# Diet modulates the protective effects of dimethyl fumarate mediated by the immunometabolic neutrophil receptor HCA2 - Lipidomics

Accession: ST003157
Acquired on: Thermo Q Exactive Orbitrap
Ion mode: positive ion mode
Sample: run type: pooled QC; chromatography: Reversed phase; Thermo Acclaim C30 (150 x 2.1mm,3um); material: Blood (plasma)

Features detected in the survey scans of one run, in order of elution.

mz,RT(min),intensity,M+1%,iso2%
778.577,12.25,1.6e6,48,13
589.482,12.25,8.4e5,41,8
637.557,12.25,4.0e5,48,-
800.561,12.25,3.7e5,53,-
822.541,12.25,3.1e5,51,-
890.530,12.25,1.4e5,41,-
958.516,12.25,1.2e5,57,-
665.513,12.29,3.0e6,45,11
660.558,12.29,7.2e5,49,9
639.498,12.29,5.3e5,41,9
589.557,12.29,5.1e5,49,10
681.487,12.29,3.0e5,50,14
643.532,12.29,2.2e5,45,-
810.567,12.29,1.9e5,48,-
634.542,12.29,1.5e5,41,-
853.609,12.29,1.5e5,62,-
958.692,12.29,1.4e5,76,-
832.545,12.29,1.4e5,44,-
858.562,12.29,1.3e5,45,-
679.432,12.31,1.6e5,-,-
511.244,12.35,1.1e5,-,-
822.637,12.37,1.7e6,55,-
770.607,12.37,1.4e6,47,-
696.558,12.37,5.5e5,54,15
701.512,12.37,4.9e5,48,-
864.509,12.37,2.3e5,48,-
932.500,12.37,1.5e5,-,-
759.637,12.37,1.4e5,-,-
728.560,12.37,1.1e5,-,-
752.560,12.41,3.2e6,44,12
615.496,12.41,1.3e6,38,-
774.929,12.41,1.3e6,93,-
1594.857,12.41,7.4e5,82,33
774.543,12.41,6.8e5,50,-
796.527,12.41,4.8e5,42,-
1527.372,12.41,4.5e5,294,-
844.620,12.41,3.6e5,56,-
792.589,12.41,2.8e5,41,-
1515.878,12.41,2.6e5,192,-
1584.827,12.41,2.4e5,105,101
1529.879,12.41,2.1e5,-,-
1611.846,12.41,2.1e5,83,-
826.558,12.41,2.1e5,44,-
1279.824,12.41,2.0e5,70,-
848.540,12.41,1.9e5,41,-
675.517,12.41,1.5e5,-,-
984.707,12.41,1.5e5,62,-
1174.735,12.41,1.3e5,171,-
842.916,12.41,1.3e5,127,-
819.914,12.41,1.3e5,80,-
818.603,12.45,3.7e6,53,-
890.586,12.45,1.5e6,47,-
1526.868,12.45,1.5e6,88,39
605.551,12.45,9.8e5,34,-
886.592,12.45,3.8e5,59,-
958.573,12.45,3.4e5,-,-
1464.897,12.45,3.4e5,78,91
611.541,12.45,3.1e5,-,-
1730.829,12.45,1.7e5,89,-
880.553,12.45,1.6e5,78,-
1094.547,12.45,1.6e5,63,-
685.436,12.45,1.5e5,-,-
1210.214,12.45,1.3e5,-,-
897.681,12.45,1.2e5,-,-
1182.743,12.45,1.1e5,-,-
928.601,12.50,1.2e6,53,12
850.573,12.50,7.3e5,66,-
1180.734,12.50,6.2e5,104,-
387.023,12.50,4.5e5,-,-
1646.207,12.50,4.3e5,102,83
850.630,12.50,3.2e5,-,-
907.574,12.50,2.3e5,41,-
1635.216,12.50,2.3e5,-,-
1662.843,12.50,2.3e5,78,-
1026.562,12.50,1.9e5,74,-
987.563,12.50,1.9e5,-,-
1590.853,12.50,1.8e5,-,-
828.600,12.50,1.7e5,113,-
1194.243,12.50,1.7e5,-,-
393.297,12.50,1.7e5,-,-
1215.732,12.50,1.6e5,-,-
888.648,12.50,1.5e5,-,-
1520.858,12.50,1.5e5,94,-
266.998,12.50,1.5e5,-,-
918.570,12.50,1.4e5,-,-
796.699,12.50,1.4e5,-,-
1198.987,12.50,1.4e5,-,-
338.342,12.50,1.0e5,-,-
503.107,12.52,1.3e6,46,32
725.164,12.52,1.3e6,69,55
970.574,12.52,1.2e6,54,16
1038.561,12.52,6.7e5,63,25
919.575,12.52,6.4e5,57,22
759.295,12.52,6.1e5,-,-
741.197,12.52,5.8e5,73,86
892.557,12.52,5.6e5,67,-
415.036,12.52,5.4e5,-,-
341.108,12.52,5.3e5,-,-
1106.550,12.52,5.0e5,56,28
760.293,12.52,4.9e5,-,-
367.992,12.52,4.4e5,-,-
429.088,12.52,4.4e5,-,-
1624.223,12.52,4.1e5,-,-
871.667,12.52,3.6e5,56,-
344.976,12.52,3.3e5,-,-
916.602,12.52,3.3e5,69,-
835.099,12.52,3.1e5,-,-
385.044,12.52,2.9e5,-,-
299.061,12.52,2.8e5,-,-
1170.245,12.52,2.7e5,-,-
984.590,12.52,2.5e5,40,-
355.069,12.52,2.3e5,-,-
563.165,12.52,2.3e5,-,-
359.028,12.52,2.3e5,-,-
1120.563,12.52,2.2e5,-,-
996.591,12.52,2.1e5,65,-
1096.518,12.52,2.1e5,-,-
800.250,12.52,2.1e5,-,-
401.075,12.52,2.0e5,-,-
945.592,12.52,1.6e5,-,-
962.546,12.52,1.6e5,-,-
1064.576,12.52,1.4e5,-,-
1673.230,12.52,1.1e5,-,-
775.524,12.52,1.0e5,-,-
600.520,12.56,3.1e6,35,9
621.449,12.56,5.2e5,47,-
1187.961,12.56,4.8e5,70,-
960.543,12.56,2.8e5,-,-
439.378,12.56,2.4e5,-,-
1174.535,12.56,2.3e5,63,-
383.315,12.56,2.1e5,-,-
1028.532,12.56,2.1e5,-,-
1052.577,12.56,1.8e5,-,-
959.578,12.56,1.7e5,-,-
657.581,12.56,1.6e5,-,-
1242.521,12.56,1.2e5,-,-
1201.584,12.56,1.1e5,-,-
875.624,12.65,4.3e5,52,-
807.635,12.68,2.4e6,46,13
862.628,12.68,1.5e6,56,-
848.652,12.68,1.5e6,56,14
766.611,12.68,1.1e6,48,-
1500.853,12.68,1.0e6,84,49
1568.842,12.68,5.5e5,76,28
1438.879,12.68,3.2e5,-,-
884.615,12.68,2.8e5,45,-
870.636,12.68,2.3e5,-,-
1490.364,12.68,1.8e5,-,-
1167.727,12.68,1.8e5,146,-
1636.829,12.68,1.5e5,-,-
934.690,12.68,1.0e5,-,-
1478.872,12.71,4.5e6,88,40
1473.918,12.71,3.6e6,89,39
761.922,12.71,7.4e5,76,-
588.533,12.71,4.1e5,40,-
1558.808,12.71,1.5e5,-,-
1560.811,12.71,1.3e5,-,-
615.496,12.73,2.4e6,35,9
852.570,12.78,2.0e6,42,-
781.622,12.78,1.8e6,47,13
610.541,12.78,5.3e5,-,-
920.555,12.78,4.0e5,57,-
575.504,12.78,3.0e5,-,-
800.556,12.78,2.9e5,-,-
849.609,12.78,2.6e5,-,-
640.574,12.78,2.1e5,-,-
842.540,12.78,2.0e5,-,-
988.546,12.78,2.0e5,-,-
866.587,12.78,1.9e5,-,-
866.656,12.78,1.6e5,-,-
794.602,12.82,1.6e6,43,-
728.560,12.82,8.6e5,52,-
1403.106,12.82,6.0e5,87,-
821.622,12.82,4.1e5,-,-
797.589,12.82,4.0e5,91,-
716.596,12.82,3.9e5,65,-
750.540,12.82,2.4e5,-,-
856.640,12.82,1.5e5,-,-
641.511,12.85,3.4e6,45,9
636.556,12.85,1.9e6,39,-
754.574,12.85,1.8e6,48,-
817.643,12.85,7.2e5,-,-
940.555,12.85,3.6e5,-,-
1582.210,12.85,3.3e5,-,-
1156.225,12.85,2.8e5,107,-
1024.515,12.85,2.4e5,-,-
798.538,12.85,2.1e5,-,-
788.557,12.88,3.0e6,66,-
1429.120,12.88,2.5e6,80,46
1572.191,12.88,1.7e6,96,51
1624.217,12.88,1.2e6,105,62
1550.206,12.88,1.2e6,89,40
601.518,12.88,9.7e5,37,-
847.663,12.88,9.2e5,-,-
810.518,12.88,8.6e5,60,-
960.591,12.88,6.4e5,59,-
613.556,12.88,5.4e5,45,-
1177.580,12.88,4.0e5,-,-
913.078,12.88,3.4e5,-,-
1303.879,12.88,2.8e5,-,-
